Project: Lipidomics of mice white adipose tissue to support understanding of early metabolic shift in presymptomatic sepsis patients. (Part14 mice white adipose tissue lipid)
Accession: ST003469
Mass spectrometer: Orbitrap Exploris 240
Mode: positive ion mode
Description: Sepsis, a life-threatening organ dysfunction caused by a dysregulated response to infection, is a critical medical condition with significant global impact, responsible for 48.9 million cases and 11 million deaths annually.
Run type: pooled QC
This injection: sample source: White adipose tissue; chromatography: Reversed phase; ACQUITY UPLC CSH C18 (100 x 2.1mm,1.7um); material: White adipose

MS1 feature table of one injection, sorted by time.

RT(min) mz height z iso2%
3.47 651.102 8.0e6 1 49
3.47 523.097 6.1e6 1 29
3.47 686.233 4.4e6 1 41
3.47 503.107 4.3e6 1 26
3.47 563.075 3.1e6 1 33
3.47 579.105 2.8e6 1 30
3.47 656.192 1.9e6 1 -
3.47 475.003 1.7e6 1 24
3.47 697.100 1.1e6 - -
3.47 417.034 7.1e5 - -
3.48 672.218 6.6e6 1 44
3.48 640.231 2.3e6 1 -
3.48 566.176 7.7e5 - -
3.48 562.387 6.7e5 - -
3.49 674.286 8.1e5 - -
3.50 689.163 1.8e6 1 30
3.50 207.174 9.4e5 - -
3.51 671.135 1.7e6 1 51
3.52 781.210 1.8e6 - -
3.52 653.128 1.5e6 1 46
3.52 716.193 9.3e5 1 -
3.52 224.128 7.4e5 - -
3.52 512.467 6.6e5 1 -
3.53 746.203 3.0e6 1 49
3.53 732.187 1.3e6 1 51
3.53 695.096 1.3e6 1 -
3.53 834.274 8.6e5 - -
3.53 835.275 7.8e5 1 37
3.53 855.211 6.3e5 1 33
3.54 718.171 3.5e6 1 47
3.54 806.243 1.3e6 1 52
3.54 379.321 9.1e5 1 -
3.54 868.189 8.6e5 1 -
3.54 424.379 6.3e5 - -
3.55 896.221 1.6e6 1 60
3.55 211.206 9.2e5 - -
3.55 403.318 6.1e5 - -
3.56 546.407 2.1e6 1 -
3.56 473.317 1.1e6 - -
3.56 584.452 8.6e5 - -
3.58 631.195 2.9e6 - -
3.58 505.086 1.3e6 - -
3.58 840.158 1.3e6 1 60
3.58 224.063 1.1e6 - -
3.58 506.087 8.7e5 - -
3.58 786.507 6.9e5 - -
3.59 297.082 8.0e6 - -
3.59 202.078 7.3e6 1 -
3.59 503.107 7.2e6 1 31
3.59 559.074 5.8e6 1 39
3.59 300.061 4.6e6 - -
3.59 281.051 4.4e6 1 14
3.59 225.043 3.8e6 - -
3.59 301.058 2.9e6 1 -
3.59 564.161 1.8e6 1 -
3.59 298.082 1.8e6 - -
3.59 539.102 1.8e6 - -
3.59 543.101 1.7e6 1 32
3.59 368.425 1.5e6 1 -
3.59 203.086 1.5e6 - -
3.59 522.077 1.4e6 - -
3.59 595.157 1.2e6 - -
3.59 225.061 1.1e6 - -
3.59 227.022 1.1e6 - -
3.59 658.225 9.9e5 - -
3.59 672.242 9.6e5 - -
3.59 489.056 9.2e5 1 -
3.59 248.059 8.9e5 - -
3.59 322.077 7.4e5 - -
3.59 341.108 6.8e5 - -
3.59 633.149 6.5e5 - -
3.60 838.178 1.6e6 - -
3.60 839.179 1.5e6 - -
3.60 803.141 9.6e5 1 74
3.60 283.030 7.9e5 - -
3.61 852.231 1.7e6 1 68
3.61 688.199 1.6e6 1 63
3.61 552.160 1.5e6 1 -
3.61 449.399 8.4e5 - -
3.61 908.294 6.3e5 - -
3.62 489.391 7.9e5 - -
3.62 535.134 7.4e5 1 -
3.62 483.133 7.1e5 - -
3.63 723.588 6.0e6 1 14
3.63 362.298 3.0e6 2 -
3.63 499.107 1.4e6 1 34
3.65 688.162 5.4e6 1 49
3.65 598.111 6.7e5 1 40
3.66 312.326 1.4e6 1 -
3.66 716.193 1.1e6 1 42
3.66 484.436 9.8e5 1 -
3.66 614.179 7.3e5 1 46
3.66 806.244 5.9e5 - -
3.67 562.402 8.7e5 1 -
3.70 459.302 7.6e6 - -
3.70 476.329 7.0e6 - -
3.70 762.180 3.9e6 1 56
3.70 504.360 3.7e6 1 -
3.70 518.376 2.1e6 - -
3.70 745.154 1.3e6 - -
3.73 716.229 5.5e6 - -
3.74 224.063 6.9e6 - -
3.75 651.146 7.7e6 1 -
3.75 729.225 7.5e6 - -
3.75 520.140 6.3e6 - -
3.75 227.022 5.7e6 - -
3.75 225.061 4.3e6 - -
3.75 389.112 4.3e6 - -
3.75 521.138 3.8e6 - -
3.75 718.230 3.7e6 - -
3.75 227.452 3.4e6 - -
3.75 465.129 3.3e6 - -
3.75 449.115 2.5e6 - -
3.76 431.087 8.2e6 - -
3.76 268.978 7.5e6 - -
3.76 743.239 6.3e6 - -
3.76 747.261 5.2e6 - -
3.76 341.018 4.7e6 - -
3.76 704.087 4.0e6 - -
3.76 248.059 4.0e6 - -
3.76 308.026 3.7e6 - -
3.77 281.051 6.1e6 - -
3.77 762.275 3.6e6 - -
3.77 207.033 2.4e6 - -
3.78 577.125 3.8e6 - -
3.80 762.179 4.2e6 - -
3.80 763.181 3.5e6 - -
3.82 656.227 6.1e6 1 -
3.82 633.151 3.4e6 - -
3.82 572.422 2.4e6 - -
3.82 634.151 2.3e6 - -
3.83 632.192 2.8e6 - -
3.83 555.176 2.2e6 - -
3.83 649.124 1.7e6 1 -
3.83 538.145 1.6e6 - -
3.84 554.176 3.5e6 - -
3.84 388.394 1.4e6 - -
3.84 539.146 1.2e6 - -
3.85 852.231 1.6e6 - -
3.85 854.229 1.3e6 - -
3.86 381.336 3.7e6 1 -
3.86 717.230 2.8e6 - -
3.86 426.394 1.0e6 - -
3.86 499.334 9.4e5 - -
3.86 398.363 9.2e5 - -
3.86 573.427 8.8e5 - -
3.87 612.165 1.6e6 - -
3.87 454.425 1.6e6 1 -
3.87 556.174 1.3e6 1 -
3.87 403.318 1.3e6 1 -
3.88 354.409 1.6e6 - -
3.88 761.261 1.4e6 - -
3.88 614.163 6.8e5 - -
3.89 669.156 4.1e6 1 50
3.89 762.255 1.6e6 1 -
3.89 748.239 1.1e6 - -
3.89 492.193 1.0e6 - -
3.89 537.149 7.4e5 - -
3.90 709.145 2.3e6 1 43
3.90 840.158 9.1e5 1 -
3.90 765.177 8.4e5 - -
3.93 761.276 7.8e5 1 -
3.93 709.167 6.7e5 - -
3.95 338.342 5.2e6 1 -
3.95 675.677 1.5e6 - -
3.95 582.171 1.1e6 1 37
3.95 211.206 9.3e5 - -
3.95 670.178 8.7e5 - -
3.96 716.193 3.2e6 1 46
3.96 340.394 3.0e6 1 -
3.96 522.204 1.0e6 1 18
3.97 744.224 6.3e6 1 48
3.97 730.210 9.4e5 - -
3.97 653.124 7.3e5 - -
3.97 654.125 6.3e5 - -
3.99 410.318 4.2e6 1 -
3.99 432.300 1.9e6 1 -
4.01 612.164 1.8e6 - -
4.01 613.165 1.3e6 1 25
4.02 409.310 1.8e6 - -
4.02 928.230 7.7e5 1 70
4.03 593.158 4.9e6 1 -
4.03 836.253 1.9e6 1 62
4.03 808.222 9.6e5 - -
4.03 785.146 7.4e5 1 51
4.04 780.190 2.8e6 1 57
4.04 611.167 1.2e6 - -
4.04 809.223 8.3e5 1 -
4.04 745.155 6.9e5 1 -
4.04 596.160 6.8e5 - -
4.04 712.203 6.1e5 1 -
4.04 552.160 5.9e5 1 -
4.05 709.148 7.2e6 1 47
4.05 746.239 6.9e6 1 48
4.05 725.121 3.3e6 1 55
4.05 764.180 1.9e6 1 26
4.05 805.120 1.8e6 1 67
4.05 840.157 1.7e6 1 51
4.05 850.179 1.6e6 - -
4.05 597.114 1.5e6 1 34
